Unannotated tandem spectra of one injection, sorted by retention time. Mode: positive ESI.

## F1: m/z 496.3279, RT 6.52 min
(81.0304 5)
(95.0833 5)
(117.0886 9)
(157.1057 9)
(175.1303 5)
(189.1703 4)
(210.8935 5)
(215.1375 6)
(217.0495 5)
(243.2705 4)
(252.8978 4)
(300.0891 4)
(302.8978 4)
(314.1570 6)
(329.8058 5)
(334.1512 4)
(371.2361 4)
(421.8404 5)
(435.2812 4)
(439.2253 6)
(441.2155 6)
(476.3072 5)
(494.2896 5)
(494.5077 4)
(496.3343 100)

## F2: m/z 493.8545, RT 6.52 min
(133.9750 51)
(135.0974 49)
(175.1331 100)
(177.0303 64)
(233.1702 34)
(287.0009 75)
(289.2134 38)
(291.2245 45)
(313.1962 45)
(331.1997 45)
(363.1745 36)
(371.2325 45)
(421.1974 34)
(492.2749 38)

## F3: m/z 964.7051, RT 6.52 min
(117.0906 100)
(164.9306 43)
(172.9902 62)
(175.1311 50)
(176.1375 50)
(188.1150 62)
(262.8475 76)
(284.2313 74)
(289.0521 50)
(375.9270 55)
(408.2992 55)
(422.7169 62)
(443.0148 69)
(497.2682 69)
(521.2515 57)
(527.2108 57)
(554.2663 67)
(606.3986 43)
(636.8880 50)
(669.0071 38)
(697.0531 40)
(831.1897 71)
(889.8979 48)
(892.3307 52)
(929.0168 52)
(960.6182 48)

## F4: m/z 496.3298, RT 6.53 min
(81.0333 9)
(81.0709 7)
(89.0600 6)
(109.0997 6)
(117.0909 14)
(175.1224 4)
(188.0992 7)
(193.0842 7)
(215.1427 6)
(217.1196 5)
(235.1810 5)
(278.2935 5)
(287.9695 5)
(299.9497 5)
(327.2796 5)
(344.1913 6)
(378.2329 6)
(383.0065 6)
(419.1781 4)
(435.7327 8)
(436.2807 7)
(446.2839 4)
(457.3315 5)
(493.8429 5)
(496.3288 100)

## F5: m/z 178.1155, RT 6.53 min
(79.0228 22)
(119.0485 100)
(171.9503 20)

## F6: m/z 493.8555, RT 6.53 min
(89.0588 46)
(117.0851 71)
(213.1113 31)
(244.1673 100)
(251.0424 34)
(289.1330 29)
(309.1883 51)
(329.2478 34)
(363.1700 32)
(371.1056 40)
(375.2444 32)
(473.9749 37)
(475.3169 28)
(476.2963 32)
(492.3003 28)

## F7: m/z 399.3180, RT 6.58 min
(115.9615 100)
(199.1519 84)
(327.2061 89)
(335.9941 76)
(344.9787 43)
(354.3061 65)
(357.1496 49)
(378.0085 97)
(379.3146 43)
(397.1265 89)
(397.3042 59)

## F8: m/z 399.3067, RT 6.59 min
(117.0610 9)
(131.9773 7)
(166.0936 8)
(173.0143 5)
(243.1827 9)
(288.9221 9)
(291.2280 6)
(297.2934 10)
(307.9507 6)
(311.9564 7)
(317.2032 6)
(344.8024 5)
(351.1641 5)
(368.9955 13)
(383.1925 7)
(393.9699 7)
(399.3106 100)

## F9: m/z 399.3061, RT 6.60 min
(92.9458 7)
(153.0699 6)
(186.1039 7)
(269.9415 5)
(311.2898 11)
(321.3227 7)
(358.8755 5)
(366.9907 18)
(372.8916 8)
(375.3160 6)
(376.9964 13)
(377.1604 5)
(379.3177 6)
(380.2042 6)
(397.2571 7)
(399.3101 100)

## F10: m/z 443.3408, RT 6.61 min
(115.0761 6)
(130.0905 8)
(224.8873 6)
(283.1567 11)
(290.9937 7)
(294.8708 8)
(352.2066 6)
(355.1993 6)
(360.1302 5)
(362.8147 8)
(386.2129 6)
(401.2516 6)
(421.2481 4)
(424.3399 5)
(440.8578 5)
(441.2057 6)
(441.2524 5)
(443.3347 100)

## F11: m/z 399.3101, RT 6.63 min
(85.0772 8)
(101.0940 6)
(133.9702 5)
(196.0821 7)
(212.9845 10)
(230.9004 9)
(283.2658 6)
(310.2799 5)
(312.2968 7)
(321.2381 6)
(343.2046 7)
(356.9925 7)
(379.3115 6)
(397.3165 10)
(399.3065 100)

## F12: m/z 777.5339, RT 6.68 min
(135.1122 7)
(139.9405 7)
(158.1322 7)
(161.1289 6)
(176.0935 5)
(221.1384 5)
(235.1851 6)
(255.2314 6)
(313.0826 5)
(317.2503 5)
(334.0854 5)
(348.0600 6)
(414.9595 5)
(438.0426 6)
(476.1199 5)
(495.8514 7)
(533.3652 5)
(603.5164 5)
(619.1898 6)
(643.4348 6)
(669.3467 5)
(699.3495 5)
(735.5018 8)
(756.9924 6)
(762.8202 5)
(774.5633 7)
(775.5502 6)
(777.5396 100)

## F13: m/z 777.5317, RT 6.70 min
(128.9525 7)
(213.1138 7)
(256.9633 10)
(339.1393 12)
(353.3115 5)
(355.1076 6)
(359.1963 5)
(364.8781 11)
(421.2438 5)
(461.1123 12)
(479.0410 9)
(505.3241 6)
(568.1411 6)
(608.3842 8)
(643.4584 5)
(671.5345 5)
(681.5354 6)
(720.4492 9)
(739.1188 5)
(754.3281 7)
(773.5862 8)
(777.5319 100)

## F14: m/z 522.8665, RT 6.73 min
(81.0323 46)
(103.0357 50)
(175.1344 100)
(190.8952 58)
(193.1308 70)
(215.1471 60)
(223.0676 66)
(233.1375 46)
(241.2160 54)
(244.1674 80)
(251.1556 54)
(295.1565 38)
(315.2941 32)
(317.8961 66)
(327.2018 100)
(399.3817 48)
(427.8322 38)
(438.1881 40)
(446.3183 42)
(496.2012 50)
(500.9854 56)
(505.3329 36)
(509.4098 90)
(510.4003 44)
(521.3079 38)

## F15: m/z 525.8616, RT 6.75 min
(81.0247 8)
(89.0625 6)
(101.0595 7)
(133.0856 9)
(177.1069 9)
(186.1238 7)
(215.1424 5)
(242.2949 7)
(283.1574 5)
(302.2104 7)
(304.8065 4)
(327.2053 12)
(358.2007 7)
(371.8307 5)
(420.3377 8)
(486.9716 6)
(509.4102 14)
(510.4105 6)
(513.9216 5)
(514.3558 6)
(524.2646 7)
(525.8583 100)

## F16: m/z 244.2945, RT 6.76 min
(203.1402 28)
(242.2854 100)
(244.2930 79)

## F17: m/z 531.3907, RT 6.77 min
(293.2457 3)
(296.8590 4)
(329.2133 3)
(363.1891 3)
(377.6784 4)
(426.0374 3)
(432.8147 4)
(435.9607 3)
(493.3076 4)
(528.2234 3)
(529.3231 3)
(531.3880 100)

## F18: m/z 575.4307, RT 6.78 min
(116.0709 58)
(128.9552 94)
(142.9404 67)
(208.9696 94)
(291.8846 67)
(312.2554 58)
(321.2448 100)
(341.9910 58)
(351.2199 91)
(357.0144 85)
(363.1747 48)
(365.0343 73)
(529.3793 94)
(529.9103 61)
(536.1064 79)
(543.5293 76)
(571.9807 76)

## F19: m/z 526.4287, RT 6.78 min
(89.0607 66)
(133.0871 24)
(177.1122 43)
(178.1029 25)
(221.1435 31)
(243.2870 16)
(265.1552 15)
(299.2042 43)
(309.1840 20)
(329.2010 24)
(342.2348 20)
(405.8065 32)
(442.9885 20)
(466.3908 22)
(469.3362 18)
(480.3134 30)
(485.9635 18)
(490.2537 19)
(509.3954 100)
(509.4348 38)
(510.4150 30)
(513.4872 27)
(523.2277 28)
(523.6188 19)
(526.4346 65)

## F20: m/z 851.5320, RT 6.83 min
(88.0495 10)
(168.0195 8)
(203.1281 8)
(273.0794 11)
(436.2681 11)
(453.1886 7)
(483.7991 6)
(496.9432 8)
(517.3223 8)
(535.3212 8)
(540.2894 6)
(549.1791 10)
(612.8827 5)
(739.3378 7)
(746.1756 9)
(763.0671 5)
(763.4664 5)
(763.5023 5)
(779.4551 11)
(805.4736 5)
(805.5317 13)
(805.5677 7)
(806.5301 18)
(809.9482 5)
(847.5969 12)
(848.5991 6)
(849.5876 12)
(851.5303 100)

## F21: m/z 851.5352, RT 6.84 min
(104.0829 4)
(133.9681 6)
(250.0736 5)
(311.0530 5)
(467.3077 4)
(606.5673 5)
(643.1458 5)
(683.1498 4)
(703.5287 5)
(747.4814 4)
(753.6423 6)
(805.5244 15)
(806.5205 5)
(806.5592 6)
(807.5300 4)
(808.0109 5)
(817.9590 5)
(830.4939 5)
(847.5495 7)
(847.5874 7)
(851.5378 100)

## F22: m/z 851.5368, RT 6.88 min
(87.0417 9)
(133.0826 8)
(188.0668 8)
(203.1057 4)
(254.8741 5)
(321.2798 7)
(327.2138 7)
(362.1438 8)
(383.1785 7)
(487.3279 6)
(576.4230 5)
(598.2161 5)
(604.3032 7)
(621.0146 7)
(689.4484 7)
(698.3964 9)
(805.5357 29)
(806.0361 6)
(806.5228 6)
(807.5424 5)
(808.5541 6)
(847.5789 4)
(848.5811 8)
(849.5694 7)
(851.5299 100)

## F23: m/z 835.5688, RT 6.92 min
(117.0681 8)
(145.0880 7)
(233.1324 9)
(297.1862 10)
(303.2256 7)
(439.1700 12)
(449.2575 6)
(453.0395 7)
(519.2172 7)
(524.7094 6)
(550.9839 7)
(557.0996 6)
(570.7046 12)
(613.5408 7)
(663.4092 7)
(681.5385 8)
(779.1328 8)
(782.8527 8)
(786.4445 5)
(791.5040 6)
(792.9097 11)
(793.5303 16)
(794.5344 7)
(795.0411 7)
(833.3917 12)
(835.5810 100)

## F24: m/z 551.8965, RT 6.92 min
(81.0272 97)
(134.0909 64)
(171.0818 49)
(233.1701 46)
(261.1640 100)
(272.9981 54)
(302.7074 92)
(329.2000 44)
(336.3347 59)
(384.3220 64)
(389.2662 44)
(389.2956 97)
(411.1089 59)
(491.3298 46)
(495.9369 69)
(514.0529 67)
(515.2776 49)
(541.3750 54)
(541.8950 82)
(543.3780 95)
(549.4768 56)

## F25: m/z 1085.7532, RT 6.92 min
(164.9374 12)
(395.4457 10)
(580.3729 7)
(581.7034 7)
(613.8005 6)
(716.2848 7)
(728.1788 7)
(806.5493 6)
(836.8295 6)
(882.4932 7)
(887.3791 7)
(912.6379 6)
(951.5530 8)
(952.6707 6)
(991.5039 11)
(995.4469 6)
(1005.1911 8)
(1006.1011 9)
(1007.9766 6)
(1023.5938 15)
(1055.2478 11)
(1070.8318 10)
(1081.8135 12)
(1082.7059 9)
(1085.7626 100)

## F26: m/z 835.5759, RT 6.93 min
(140.0702 4)
(171.1244 4)
(203.1225 6)
(249.1216 5)
(350.1355 5)
(505.1934 4)
(698.7416 3)
(716.9895 4)
(758.4026 4)
(794.5154 4)
(795.5375 4)
(831.4929 6)
(832.6188 3)
(833.6165 3)
(833.8496 3)
(835.5740 100)

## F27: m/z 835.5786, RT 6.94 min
(97.1052 14)
(101.0602 8)
(134.0948 9)
(136.0969 12)
(175.1266 8)
(191.9444 6)
(227.1408 12)
(243.1349 7)
(279.6907 7)
(291.2172 5)
(293.1039 7)
(295.2223 7)
(414.9179 6)
(437.1997 5)
(447.0768 5)
(496.5049 7)
(499.2969 10)
(569.1957 6)
(575.5219 7)
(577.5124 7)
(580.5646 6)
(715.4552 6)
(720.3843 7)
(753.4760 7)
(797.0164 5)
(818.5497 9)
(832.5912 7)
(835.5740 100)

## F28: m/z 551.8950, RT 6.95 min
(81.0315 19)
(102.0642 11)
(117.0906 100)
(118.9947 7)
(159.1299 11)
(175.1326 31)
(177.1332 7)
(186.1255 18)
(191.9004 8)
(206.1967 8)
(215.1392 11)
(233.1773 7)
(242.2855 14)
(244.1777 21)
(253.1724 13)
(254.2438 11)
(280.8832 11)
(290.0085 8)
(295.0631 9)
(302.2140 8)
(304.8139 12)
(332.0788 7)
(455.1755 9)
(486.1038 9)
(489.1804 10)
(505.3450 15)
(543.3893 9)

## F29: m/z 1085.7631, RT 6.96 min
(195.1120 6)
(341.2149 7)
(366.1432 7)
(367.1333 5)
(483.2485 7)
(628.9050 9)
(641.2498 8)
(675.0028 7)
(726.7267 7)
(771.2258 6)
(813.1085 7)
(867.5732 7)
(932.5035 6)
(941.9849 9)
(942.6941 7)
(961.1490 7)
(1069.6848 8)
(1081.8162 10)
(1082.8433 9)
(1083.5433 9)
(1085.7584 100)

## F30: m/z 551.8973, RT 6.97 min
(117.0900 30)
(137.1005 26)
(157.1035 85)
(175.1280 75)
(176.1371 30)
(184.9373 27)
(215.1446 100)
(233.1766 58)
(244.1645 80)
(245.1688 48)
(254.9905 26)
(273.1884 49)
(291.2196 45)
(295.8826 29)
(302.2052 43)
(309.2846 25)
(345.8846 24)
(414.2212 25)
(447.2917 25)
(472.2928 27)
(503.8256 29)
(536.8624 27)
(541.4055 31)
(543.8626 35)
(548.0499 52)
(548.8395 21)

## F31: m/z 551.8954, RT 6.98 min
(99.0801 35)
(101.0588 28)
(117.0899 32)
(131.0377 29)
(153.0135 38)
(157.0982 43)
(164.9306 51)
(175.0367 28)
(175.1352 100)
(214.1119 32)
(215.1414 100)
(233.1720 43)
(275.0648 39)
(277.9433 29)
(295.0051 33)
(302.1990 25)
(313.9673 28)
(319.1143 35)
(372.2307 29)
(385.2793 29)
(398.8321 32)
(513.4058 29)
(514.8788 30)
(522.9071 29)
(541.4178 26)
(543.8748 38)
(549.3374 38)
(549.4230 23)

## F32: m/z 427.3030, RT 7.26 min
(91.0402 6)
(95.0432 6)
(171.0147 9)
(410.3112 3)
(425.2502 3)
(427.3021 100)

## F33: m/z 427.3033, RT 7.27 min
(171.0149 5)
(194.9470 7)
(307.2238 3)
(310.1568 4)
(396.2466 4)
(425.2774 3)
(427.3041 100)

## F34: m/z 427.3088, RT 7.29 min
(118.9839 53)
(122.8349 67)
(128.0578 64)
(130.0855 64)
(140.0660 67)
(171.0154 61)
(187.0792 58)
(248.1678 56)
(249.1786 53)
(318.0051 44)
(319.2993 47)
(324.3246 78)
(342.8734 64)
(393.7476 47)
(408.2960 53)
(409.2834 78)
(425.2993 100)

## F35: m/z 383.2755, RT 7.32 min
(143.0158 4)
(149.1346 5)
(203.1817 5)
(215.1766 4)
(238.0842 5)
(322.2571 4)
(325.0985 3)
(333.9738 6)
(358.8058 5)
(366.3695 4)
(377.8450 5)
(381.1890 3)
(381.3297 9)
(383.2761 100)

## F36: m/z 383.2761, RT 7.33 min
(97.1138 6)
(109.0630 6)
(111.0560 6)
(143.0096 11)
(149.1296 4)
(157.0632 6)
(214.0966 5)
(267.1946 6)
(317.0271 5)
(340.8237 6)
(361.2239 6)
(364.3349 4)
(381.3369 4)
(383.2748 100)

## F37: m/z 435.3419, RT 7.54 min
(98.9837 100)
(103.0517 7)
(116.9960 31)
(141.0538 8)
(196.0007 7)
(198.9811 6)
(203.9799 5)
(213.0120 7)
(233.0771 7)
(248.0176 4)
(267.1682 5)
(281.1036 10)
(369.3673 7)
(415.1009 4)
(433.3568 6)

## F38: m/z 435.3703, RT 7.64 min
(98.9845 100)
(116.9952 8)
(198.9934 13)
(200.1690 8)
(259.9803 7)
(281.1020 5)
(296.1927 6)
(321.9650 4)
(382.7494 6)
(389.8957 5)
(433.2558 6)

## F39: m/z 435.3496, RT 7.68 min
(98.9625 8)
(98.9840 100)
(100.9879 6)
(113.1296 7)
(116.9963 7)
(158.9965 5)
(210.9875 7)
(215.0206 5)
(239.1418 5)
(247.0174 10)
(267.1740 16)
(323.1516 5)
(392.7995 8)
(433.1557 5)
(433.2290 5)

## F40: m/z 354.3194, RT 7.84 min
(77.0055 7)
(95.0181 24)
(101.0458 8)
(121.0670 14)
(131.0897 14)
(132.0907 9)
(133.0894 8)
(135.0841 7)
(137.0776 9)
(141.1611 6)
(165.0921 5)
(210.1283 7)
(227.2134 8)
(285.2508 7)
(295.2395 7)
(312.8631 6)
(313.2909 36)
(313.3262 6)
(320.1957 8)
(330.8327 7)
(331.3014 100)
(332.3072 12)
(333.3021 9)
(337.3120 6)
(339.2231 6)
(349.3155 17)
(352.3434 6)
(354.3174 63)

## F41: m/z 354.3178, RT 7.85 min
(75.0263 7)
(77.0060 15)
(96.0203 8)
(97.0169 7)
(107.0863 8)
(117.0728 17)
(126.1432 11)
(131.0836 9)
(147.0852 16)
(148.0840 9)
(177.0915 10)
(183.1512 8)
(191.1518 7)
(211.1442 7)
(217.0901 8)
(219.1425 7)
(277.2460 11)
(299.7768 6)
(312.3304 9)
(313.2893 13)
(314.3008 10)
(325.8156 7)
(331.1844 13)
(331.3024 100)
(332.3102 9)
(349.3143 31)
(350.3214 14)
(354.3136 21)

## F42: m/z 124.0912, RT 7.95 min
(83.0616 4)
(124.0883 100)

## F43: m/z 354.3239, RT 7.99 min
(75.0239 10)
(77.0058 22)
(93.0393 14)
(95.0151 18)
(97.1043 8)
(117.0683 8)
(121.0694 8)
(125.1282 15)
(131.0881 15)
(146.1080 9)
(147.1119 8)
(159.1203 8)
(174.1102 9)
(312.1049 8)
(313.2974 16)
(331.3029 100)
(332.3105 54)
(333.2473 12)
(338.3476 8)
(349.3120 20)
(350.3324 13)

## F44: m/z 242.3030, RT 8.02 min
(85.0823 18)
(85.1007 100)
(95.0516 16)
(119.0881 20)
(139.1449 18)
(199.0756 18)
(200.9824 13)
(225.1655 21)
(226.1025 20)
(236.8828 23)

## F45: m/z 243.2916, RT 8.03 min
(83.0513 32)
(85.1008 100)
(147.0926 30)
(148.1166 19)
(168.0975 21)

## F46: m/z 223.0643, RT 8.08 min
(118.0358 17)
(130.9443 12)
(132.9589 11)
(137.9647 8)
(155.9722 17)
(156.9795 11)
(159.9447 11)
(176.9819 15)
(177.9548 13)
(179.0854 16)
(183.9620 12)
(190.9987 18)
(191.9989 9)
(193.2115 8)
(196.9734 8)
(200.9723 11)
(203.9444 17)
(209.0121 37)
(223.0665 100)

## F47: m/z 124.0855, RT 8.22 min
(123.0889 28)
(123.1159 5)
(124.0874 100)

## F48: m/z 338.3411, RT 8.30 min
(81.0692 7)
(83.0865 10)
(95.0844 8)
(97.1022 11)
(100.1127 4)
(111.1181 5)
(121.1040 5)
(137.0689 8)
(142.1218 6)
(149.1289 6)
(151.1487 5)
(153.1285 5)
(155.1776 5)
(167.0849 6)
(170.1516 7)
(181.1595 7)
(184.1683 5)
(195.2106 11)
(207.1889 7)
(213.2025 5)
(241.2421 5)
(251.2319 5)
(254.2504 4)
(296.3340 7)
(303.2978 13)
(321.3125 8)
(336.1330 5)
(338.3381 100)

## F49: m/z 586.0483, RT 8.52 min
(87.0438 9)
(99.0805 10)
(102.0594 12)
(183.9830 10)
(193.1181 10)
(193.1414 8)
(203.1278 10)
(206.1387 13)
(206.9652 8)
(219.1637 10)
(225.0917 11)
(245.9415 15)
(246.9249 15)
(268.9923 11)
(270.9133 9)
(283.2648 8)
(284.8200 8)
(291.0005 13)
(291.9300 10)
(331.9535 8)
(351.2747 9)
(413.9707 10)
(433.9815 14)
(455.9789 15)
(558.0222 48)
(582.3577 11)
(583.3813 13)
(586.0411 100)

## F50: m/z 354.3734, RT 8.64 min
(95.0839 9)
(133.0776 10)
(149.0236 5)
(158.1433 9)
(177.1650 7)
(179.9664 6)
(224.1398 11)
(238.9097 9)
(264.2639 11)
(265.1376 8)
(284.2884 19)
(310.3321 9)
(313.2136 8)
(327.2001 7)
(331.9210 13)
(335.3277 6)
(340.0363 5)
(354.3753 100)

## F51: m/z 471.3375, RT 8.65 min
(127.0064 100)
(137.0081 59)
(147.1180 92)
(151.1564 73)
(162.9034 70)
(165.0871 49)
(165.1733 49)
(175.1469 49)
(177.1129 62)
(222.9868 73)
(266.2891 62)
(295.0472 51)
(338.7958 46)
(457.4030 51)
(468.2970 51)
(469.3466 65)
(469.4350 59)
(469.8135 84)

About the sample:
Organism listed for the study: Homo sapiens
MS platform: maXis
Preparation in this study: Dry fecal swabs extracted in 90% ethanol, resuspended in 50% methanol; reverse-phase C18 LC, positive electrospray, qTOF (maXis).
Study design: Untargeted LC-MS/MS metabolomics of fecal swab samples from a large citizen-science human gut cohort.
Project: AmericanGut3K dataset
Tags: Fecal
